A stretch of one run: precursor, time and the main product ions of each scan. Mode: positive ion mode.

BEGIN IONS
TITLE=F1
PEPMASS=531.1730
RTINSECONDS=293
213.108 1
225.111 1
435.171 1
459.220 2
495.198 10
496.199 2
497.190 2
531.174 100
END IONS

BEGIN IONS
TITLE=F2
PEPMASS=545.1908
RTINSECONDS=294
473.236 2
509.214 8
510.209 3
511.209 3
545.188 100
END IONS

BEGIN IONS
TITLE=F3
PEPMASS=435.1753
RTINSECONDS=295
290.214 12
399.199 10
435.176 100
END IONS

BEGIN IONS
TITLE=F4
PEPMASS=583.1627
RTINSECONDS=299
363.156 3
509.201 2
511.204 2
545.188 11
547.182 7
548.186 2
558.013 3
581.165 100
583.164 91
END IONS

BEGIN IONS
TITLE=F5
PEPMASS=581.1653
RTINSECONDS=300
326.104 1
355.267 3
363.159 2
509.215 2
511.212 2
545.191 10
546.196 4
547.186 9
548.194 2
581.166 100
END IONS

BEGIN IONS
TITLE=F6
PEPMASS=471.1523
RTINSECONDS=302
142.938 1
164.920 1
241.108 1
273.193 1
290.214 3
435.175 11
436.175 2
437.184 2
469.205 2
471.151 100
END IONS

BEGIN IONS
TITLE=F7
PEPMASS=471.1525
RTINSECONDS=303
123.114 1
169.083 1
216.124 1
258.168 1
285.129 1
303.096 1
308.224 1
327.181 1
399.200 2
435.177 11
436.180 3
437.173 3
469.239 1
471.153 100
END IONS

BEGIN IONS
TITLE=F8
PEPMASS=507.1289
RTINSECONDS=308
167.007 3
273.042 8
471.158 16
473.150 13
507.128 100
END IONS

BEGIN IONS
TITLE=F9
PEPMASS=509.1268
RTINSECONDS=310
471.154 11
473.150 7
507.128 100
509.125 97
END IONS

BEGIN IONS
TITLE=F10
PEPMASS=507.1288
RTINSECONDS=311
142.942 2
231.976 2
363.159 2
428.192 2
435.174 2
445.161 2
471.150 12
472.153 3
473.151 7
507.128 100
END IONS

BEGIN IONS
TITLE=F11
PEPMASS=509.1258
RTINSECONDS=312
154.933 3
177.946 5
445.157 3
471.152 10
473.144 6
506.315 3
507.128 100
509.127 70
END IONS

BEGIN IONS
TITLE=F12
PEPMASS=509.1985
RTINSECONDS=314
360.249 15
361.260 10
471.159 10
473.146 11
506.315 17
507.129 100
507.249 6
507.311 7
END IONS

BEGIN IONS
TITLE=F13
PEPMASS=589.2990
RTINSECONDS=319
199.020 5
587.214 5
589.301 100
END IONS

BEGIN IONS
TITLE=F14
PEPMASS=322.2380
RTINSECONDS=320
106.065 6
122.061 5
136.076 5
150.091 4
179.130 6
262.217 12
272.199 13
290.211 71
291.217 13
304.227 15
322.240 100
END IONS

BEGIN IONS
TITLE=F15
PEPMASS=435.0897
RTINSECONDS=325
106.063 9
288.233 30
289.236 8
397.114 12
399.111 7
433.092 100
435.090 92
END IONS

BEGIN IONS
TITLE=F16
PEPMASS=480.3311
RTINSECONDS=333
316.264 70
317.271 12
480.334 100
END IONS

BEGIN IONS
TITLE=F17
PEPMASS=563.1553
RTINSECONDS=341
527.172 14
528.175 6
529.179 12
560.210 3
563.156 100
END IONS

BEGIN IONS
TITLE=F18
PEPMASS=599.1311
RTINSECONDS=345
262.923 4
382.890 4
527.174 4
563.156 14
565.159 6
596.192 5
599.131 100
END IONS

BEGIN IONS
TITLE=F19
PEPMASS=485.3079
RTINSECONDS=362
80.947 6
161.133 4
453.146 5
482.274 7
483.180 13
483.295 17
485.309 100
END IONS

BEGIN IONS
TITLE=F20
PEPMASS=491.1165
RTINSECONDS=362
453.151 7
455.139 10
489.118 100
491.117 95
END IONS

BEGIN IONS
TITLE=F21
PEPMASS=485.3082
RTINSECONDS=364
90.976 5
466.280 4
483.288 10
485.307 100
END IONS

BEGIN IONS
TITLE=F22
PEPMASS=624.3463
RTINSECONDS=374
393.971 3
455.988 3
475.993 3
477.990 4
540.006 13
558.018 4
622.028 100
END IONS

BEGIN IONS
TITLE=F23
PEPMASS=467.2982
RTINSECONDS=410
464.267 3
465.283 15
467.299 100
END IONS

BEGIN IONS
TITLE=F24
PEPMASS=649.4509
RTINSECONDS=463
446.230 4
649.451 100
END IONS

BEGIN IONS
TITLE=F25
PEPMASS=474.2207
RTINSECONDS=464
140.037 100
141.039 10
345.246 8
END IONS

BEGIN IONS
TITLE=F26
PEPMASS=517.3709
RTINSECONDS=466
194.935 3
343.220 14
439.192 3
446.222 3
517.372 100
END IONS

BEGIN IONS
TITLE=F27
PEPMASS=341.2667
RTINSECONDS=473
135.120 5
341.265 100
END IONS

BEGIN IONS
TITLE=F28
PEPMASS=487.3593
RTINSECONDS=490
147.118 2
263.046 30
264.053 4
319.109 79
320.114 9
375.172 100
376.176 28
377.176 3
393.187 4
431.234 16
432.230 2
487.360 30
END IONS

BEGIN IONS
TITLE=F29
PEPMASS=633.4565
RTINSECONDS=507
305.246 4
519.265 12
520.254 4
633.455 100
END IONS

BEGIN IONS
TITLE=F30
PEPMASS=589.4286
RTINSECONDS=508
181.081 2
519.258 4
520.266 2
558.001 2
587.357 2
587.549 18
589.426 100
END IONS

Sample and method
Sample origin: Homo sapiens
Mass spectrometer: maXis
Preparation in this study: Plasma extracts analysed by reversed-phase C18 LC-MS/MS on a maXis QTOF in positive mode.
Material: blood plasma
Method: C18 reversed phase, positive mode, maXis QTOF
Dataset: ONR - Human-Plasma - QTOF
